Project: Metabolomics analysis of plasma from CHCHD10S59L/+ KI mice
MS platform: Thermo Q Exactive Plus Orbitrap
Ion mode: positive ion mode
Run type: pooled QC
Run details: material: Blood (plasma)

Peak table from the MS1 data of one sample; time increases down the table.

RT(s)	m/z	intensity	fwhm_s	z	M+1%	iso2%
73	256.228	2.2e6	3	-	-	-
73	520.510	1.8e6	3	-	-	-
73	369.183	1.4e6	2	-	-	-
73	751.513	1.2e6	2	-	-	-
73	241.236	1.1e6	3	-	-	-
73	404.353	1.0e6	2	-	-	-
73	263.201	1.0e6	3	-	-	-
73	523.247	9.7e5	4	-	-	-
73	237.185	9.7e5	4	-	-	-
73	326.342	9.3e5	3	-	-	-
73	267.207	7.5e5	2	-	-	-
73	382.405	5.5e5	2	-	-	-
73	309.207	2.1e6	5	-	-	-
73	72.045	1.8e6	3	-	-	-
73	165.164	1.6e6	7	-	-	-
73	593.599	1.6e6	2	-	-	-
73	195.175	1.4e6	4	-	-	-
73	507.273	1.4e6	5	-	-	-
73	240.097	1.4e6	2	-	-	-
73	394.369	1.1e6	3	-	-	-
73	249.106	9.4e5	2	-	-	-
73	548.541	8.0e5	2	-	-	-
73	285.290	2.7e6	3	-	-	-
73	115.055	2.7e6	10	-	-	-
73	177.164	2.0e6	2	-	-	-
73	151.148	2.0e6	9	-	-	-
73	225.149	1.4e6	3	-	-	-
73	296.295	1.3e6	2	-	-	-
73	667.600	1.2e6	3	-	-	-
73	299.201	1.2e6	10	-	-	-
73	148.120	8.2e5	5	-	-	-
73	273.186	6.8e5	5	-	-	-
73	128.107	3.0e6	4	-	-	-
73	424.380	3.0e6	4	1	29	-
73	335.295	2.9e6	3	-	-	-
73	406.369	2.3e6	3	-	-	-
73	353.270	2.2e6	3	-	-	-
73	468.390	2.0e6	3	-	-	-
73	422.364	1.9e6	2	-	-	-
73	454.391	1.9e6	4	-	-	-
73	380.353	1.8e6	3	-	-	-
73	356.317	1.4e6	2	-	-	-
73	106.074	1.1e6	6	-	-	-
73	132.081	1.0e6	2	-	-	-
73	366.228	9.5e5	4	-	-	-
74	100.076	2.8e6	3	-	-	-
74	368.317	2.7e6	5	-	-	-
74	211.157	1.3e6	2	-	-	-
74	211.153	1.1e6	3	-	-	-
74	341.212	9.7e5	4	-	-	-
74	140.107	7.5e5	3	-	-	-
74	97.065	2.9e6	4	-	-	-
74	368.244	2.5e6	2	-	-	-
74	351.254	2.4e6	2	-	-	-
74	72.045	2.3e6	3	-	-	-
74	715.585	1.9e6	2	-	-	-
74	373.202	1.7e6	3	-	-	-
74	249.170	1.5e6	4	-	-	-
74	71.086	1.5e6	3	-	-	-
74	180.139	1.4e6	3	-	-	-
74	129.070	1.4e6	10	-	-	-
74	334.312	1.2e6	3	-	-	-
74	283.156	1.2e6	2	-	-	-
74	328.285	1.1e6	6	-	-	-
74	319.300	1.1e6	2	-	-	-
74	99.045	7.2e5	5	-	-	-
74	370.333	2.9e6	3	-	-	-
74	175.112	2.8e6	3	-	-	-
74	210.186	2.6e6	8	-	-	-
74	367.249	2.5e6	3	-	-	-
74	432.239	2.4e6	2	-	-	-
74	192.139	2.2e6	3	-	-	-
74	80.050	2.1e6	2	-	-	-
74	487.311	2.0e6	3	-	-	-
74	86.061	2.0e6	3	-	-	-
74	511.521	1.9e6	2	-	-	-
74	357.207	1.3e6	10	-	-	-
74	110.097	1.2e6	4	-	-	-
74	211.145	1.1e6	1	-	-	-
74	205.196	1.1e6	3	-	-	-
74	100.113	9.5e5	3	-	-	-
74	127.112	2.8e6	3	-	-	-
74	270.280	2.8e6	3	-	-	-
74	432.193	2.1e6	3	-	-	-
74	716.451	2.1e6	2	-	-	-
74	331.191	2.0e6	6	-	-	-
74	167.143	1.9e6	5	-	-	-
74	375.323	1.7e6	3	-	-	-
74	348.291	1.5e6	3	-	-	-
74	535.521	1.4e6	3	-	-	-
74	585.522	1.4e6	2	-	-	-
74	189.164	1.3e6	6	-	-	-
74	408.239	1.3e6	6	-	-	-
74	452.375	1.2e6	4	-	-	-
74	65.039	9.4e5	4	-	-	-
74	184.134	9.0e5	4	-	-	-
75	350.328	2.5e6	4	-	-	-
75	141.128	2.3e6	6	-	-	-
75	160.134	2.2e6	3	-	-	-
75	174.121	2.2e6	3	-	-	-
